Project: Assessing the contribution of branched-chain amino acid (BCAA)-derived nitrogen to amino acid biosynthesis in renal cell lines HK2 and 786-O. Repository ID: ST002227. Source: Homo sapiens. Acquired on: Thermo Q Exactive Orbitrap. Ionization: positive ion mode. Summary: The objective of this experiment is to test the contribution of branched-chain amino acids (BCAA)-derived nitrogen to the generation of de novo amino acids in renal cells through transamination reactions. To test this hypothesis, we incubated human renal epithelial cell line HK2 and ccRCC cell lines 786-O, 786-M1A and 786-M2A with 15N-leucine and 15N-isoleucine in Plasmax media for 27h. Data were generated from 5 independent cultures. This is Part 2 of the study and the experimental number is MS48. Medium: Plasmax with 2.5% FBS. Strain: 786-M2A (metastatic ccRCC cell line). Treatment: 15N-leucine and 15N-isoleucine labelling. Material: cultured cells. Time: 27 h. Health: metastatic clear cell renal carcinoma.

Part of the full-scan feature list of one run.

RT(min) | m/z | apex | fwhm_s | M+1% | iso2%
6.09 | 136.021 | 7.3e5 | 76 | - | -
6.09 | 101.059 | 1.5e5 | 13 | - | -
6.11 | 444.067 | 6.4e5 | 26 | 24 | -
6.11 | 292.034 | 1.9e5 | 4 | - | -
6.15 | 114.128 | 3.6e5 | 12 | - | -
6.17 | 244.093 | 1.0e6 | 47 | - | -
6.17 | 116.054 | 6.7e5 | 15 | - | -
6.17 | 452.393 | 2.3e5 | 21 | - | -
6.17 | 101.107 | 1.2e5 | 14 | - | -
6.19 | 277.948 | 1.9e5 | 31 | - | -
6.21 | 116.079 | 8.0e5 | 10 | - | -
6.21 | 442.070 | 7.6e5 | 25 | - | -
6.21 | 116.052 | 3.2e5 | 7 | - | -
6.21 | 446.064 | 2.3e5 | 16 | - | -
6.21 | 192.073 | 2.3e5 | 7 | - | -
6.21 | 116.046 | 2.2e5 | 9 | - | -
6.21 | 161.031 | 9.1e4 | 12 | - | -
6.24 | 196.080 | 4.2e5 | 21 | - | -
6.24 | 90.091 | 4.0e5 | 20 | - | -
6.24 | 158.094 | 4.0e5 | 26 | - | -
6.26 | 279.158 | 4.0e5 | 6 | - | -
6.26 | 355.037 | 2.0e5 | 21 | - | -
6.28 | 116.061 | 1.1e6 | 17 | - | -
6.28 | 333.055 | 2.9e5 | 25 | - | -
6.28 | 297.078 | 2.9e5 | 19 | - | -
6.28 | 198.088 | 2.5e5 | 22 | - | -
6.30 | 335.052 | 9.5e4 | 9 | - | -
6.32 | 309.147 | 1.0e6 | 25 | 10 | -
6.32 | 328.153 | 5.0e5 | 19 | - | -
6.32 | 368.165 | 2.3e5 | 9 | - | -
6.32 | 254.112 | 1.1e5 | 7 | - | -
6.34 | 253.115 | 8.2e5 | 16 | - | -
6.34 | 275.950 | 2.8e5 | 15 | - | -
6.34 | 212.083 | 2.3e5 | 7 | - | -
6.34 | 215.094 | 2.2e5 | 11 | - | -
6.36 | 98.984 | 4.9e5 | 7 | - | -
6.36 | 98.060 | 2.7e5 | 21 | - | -
6.36 | 107.070 | 2.5e5 | 11 | - | -
6.36 | 282.118 | 2.5e5 | 21 | - | -
6.36 | 272.024 | 1.0e5 | 19 | - | -
6.38 | 232.130 | 4.3e5 | 19 | - | -
6.38 | 344.033 | 2.8e5 | 5 | - | -
6.38 | 562.408 | 1.3e5 | 20 | - | -
6.38 | 257.149 | 1.2e5 | 33 | - | -
6.40 | 117.077 | 7.8e5 | 7 | - | -
6.40 | 154.026 | 3.8e5 | 6 | - | -
6.40 | 212.104 | 2.7e5 | 43 | - | -
6.40 | 108.080 | 2.4e5 | 56 | - | -
6.40 | 217.992 | 1.8e5 | 30 | - | -
6.40 | 540.445 | 1.4e5 | 37 | - | -
6.40 | 117.032 | 1.3e5 | 25 | - | -
6.42 | 116.062 | 1.1e6 | 26 | - | -
6.42 | 193.094 | 1.2e5 | 10 | - | -
6.44 | 116.038 | 8.6e5 | 11 | - | -
6.44 | 122.096 | 2.9e5 | 45 | - | -
6.44 | 506.346 | 2.1e5 | 17 | - | -
6.44 | 117.102 | 2.0e5 | 10 | - | -
6.44 | 253.969 | 1.2e5 | 12 | - | -
6.46 | 332.184 | 3.3e5 | 32 | - | -
6.46 | 80.948 | 3.3e5 | 24 | - | -
6.46 | 118.122 | 3.0e5 | 9 | - | -
6.46 | 132.102 | 1.1e5 | 11 | - | -
6.46 | 106.086 | 1.0e5 | 11 | - | -
6.46 | 235.079 | 9.6e4 | 11 | - | -
6.48 | 400.243 | 2.6e5 | 6 | - | -
6.48 | 300.200 | 9.9e4 | 10 | - | -
6.51 | 123.055 | 2.3e5 | 30 | - | -
6.51 | 82.945 | 1.8e5 | 6 | - | -
6.51 | 556.439 | 1.7e5 | 20 | - | -
6.51 | 264.158 | 1.0e5 | 15 | - | -
6.51 | 611.182 | 9.5e4 | 6 | - | -
6.53 | 276.195 | 3.7e5 | 20 | - | -
6.53 | 538.161 | 1.8e5 | 14 | - | -
6.53 | 207.158 | 1.4e5 | 9 | - | -
6.53 | 125.107 | 1.4e5 | 20 | - | -
6.53 | 242.157 | 9.3e4 | 19 | - | -
6.55 | 98.984 | 5.8e5 | 15 | - | -
6.55 | 316.283 | 2.0e5 | 15 | - | -
6.55 | 172.096 | 1.9e5 | 15 | - | -
6.55 | 346.030 | 1.8e5 | 33 | - | -
6.55 | 130.086 | 1.7e5 | 30 | - | -
6.57 | 113.107 | 3.9e5 | 17 | - | -
6.57 | 125.070 | 1.9e5 | 30 | - | -
6.59 | 130.159 | 4.1e5 | 14 | - | -
6.59 | 206.102 | 2.4e5 | 10 | - | -
6.59 | 200.007 | 1.6e5 | 24 | - | -
6.59 | 158.081 | 1.6e5 | 9 | - | -
6.59 | 314.778 | 1.5e5 | 9 | - | -
6.59 | 239.148 | 1.4e5 | 20 | - | -
6.59 | 127.086 | 1.2e5 | 19 | - | -
6.59 | 383.216 | 1.2e5 | 4 | - | -
6.59 | 198.861 | 1.1e5 | 15 | - | -
6.61 | 86.060 | 2.6e5 | 14 | - | -
6.61 | 138.066 | 1.5e5 | 10 | - | -
6.61 | 193.133 | 1.5e5 | 25 | - | -
6.61 | 306.180 | 1.4e5 | 27 | - | -
6.61 | 173.092 | 1.1e5 | 7 | - | -
6.61 | 114.066 | 1.1e5 | 9 | - | -
6.61 | 143.081 | 1.0e5 | 6 | - | -
6.61 | 235.153 | 9.8e4 | 19 | - | -
